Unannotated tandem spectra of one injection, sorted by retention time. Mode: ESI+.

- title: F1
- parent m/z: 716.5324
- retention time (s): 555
109.1041 = 37
117.0914 = 44
135.1186 = 53
184.0694 = 40
237.2228 = 39
265.2588 = 43
311.2639 = 38
313.2695 = 32
447.3025 = 31
451.3919 = 33
505.3300 = 33
575.5119 = 999
576.5127 = 403
577.5171 = 105

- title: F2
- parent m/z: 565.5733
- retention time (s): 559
281.2988 = 183
282.2830 = 961
283.2853 = 209
299.3102 = 203
300.3149 = 75
309.3299 = 154
310.3139 = 999
311.3185 = 268
327.3423 = 237
328.3479 = 85
565.5705 = 103

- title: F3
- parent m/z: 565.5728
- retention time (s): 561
281.2992 = 100
282.2823 = 999
283.2850 = 165
299.3096 = 226
300.3140 = 53
309.3293 = 133
310.3148 = 961
311.3177 = 225
327.3412 = 248
328.3454 = 48
565.5663 = 97

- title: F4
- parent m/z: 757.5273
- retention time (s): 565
601.5192 = 130
755.4764 = 167
757.5236 = 999

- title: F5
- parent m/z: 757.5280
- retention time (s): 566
117.0951 = 55
283.2662 = 55
297.2822 = 41
337.2772 = 45
601.5262 = 65
602.5375 = 52
617.5123 = 66
754.5414 = 67
755.4653 = 153
757.5216 = 999

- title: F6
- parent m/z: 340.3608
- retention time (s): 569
88.0774 = 105
338.3460 = 35
340.3616 = 999

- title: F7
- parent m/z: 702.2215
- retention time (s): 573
73.0492 = 62
149.0447 = 89
167.0550 = 114
184.0753 = 265
223.0672 = 435
224.0707 = 54
225.0450 = 208
267.0053 = 81
281.0536 = 170
285.0119 = 282
287.0100 = 67
297.0828 = 160
299.0649 = 689
300.0642 = 158
301.0701 = 52
355.0723 = 999
356.0770 = 293
357.0746 = 178
359.0315 = 402
360.0319 = 119
361.0360 = 73
371.1054 = 293
373.0977 = 110
384.3329 = 321
385.3379 = 84
401.3544 = 92
429.0928 = 276
430.0977 = 56
445.1231 = 62
563.5106 = 487
564.5133 = 139
565.5149 = 65
665.6053 = 86
698.4610 = 100
698.9608 = 259
699.4631 = 92

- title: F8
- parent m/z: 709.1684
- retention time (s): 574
283.2617 = 42
311.2895 = 53
357.0642 = 40
381.3898 = 39
564.5013 = 73
565.5002 = 42
673.6556 = 66
707.1760 = 999
709.1725 = 492

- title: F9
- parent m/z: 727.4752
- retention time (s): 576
311.2945 = 53
704.4722 = 51
704.9767 = 50
724.6088 = 57
727.4760 = 999

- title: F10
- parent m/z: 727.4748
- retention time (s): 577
184.0764 = 34
200.1210 = 34
283.2662 = 30
299.0650 = 35
475.3002 = 38
589.5135 = 31
704.4821 = 59
704.9913 = 33
727.4778 = 999

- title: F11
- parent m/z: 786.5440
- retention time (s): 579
311.2983 = 68
786.5467 = 999

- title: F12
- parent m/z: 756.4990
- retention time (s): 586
87.0435 = 42
311.2975 = 43
617.5239 = 67
756.4980 = 999

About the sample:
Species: Leptospira
MS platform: maXis
Strain: Paris
Medium: medium with vitamin B12
Method: C18 LC-MS/MS positive mode, maXis
Dataset: Leptospira-media-test
Tags: Leptospira media
Repository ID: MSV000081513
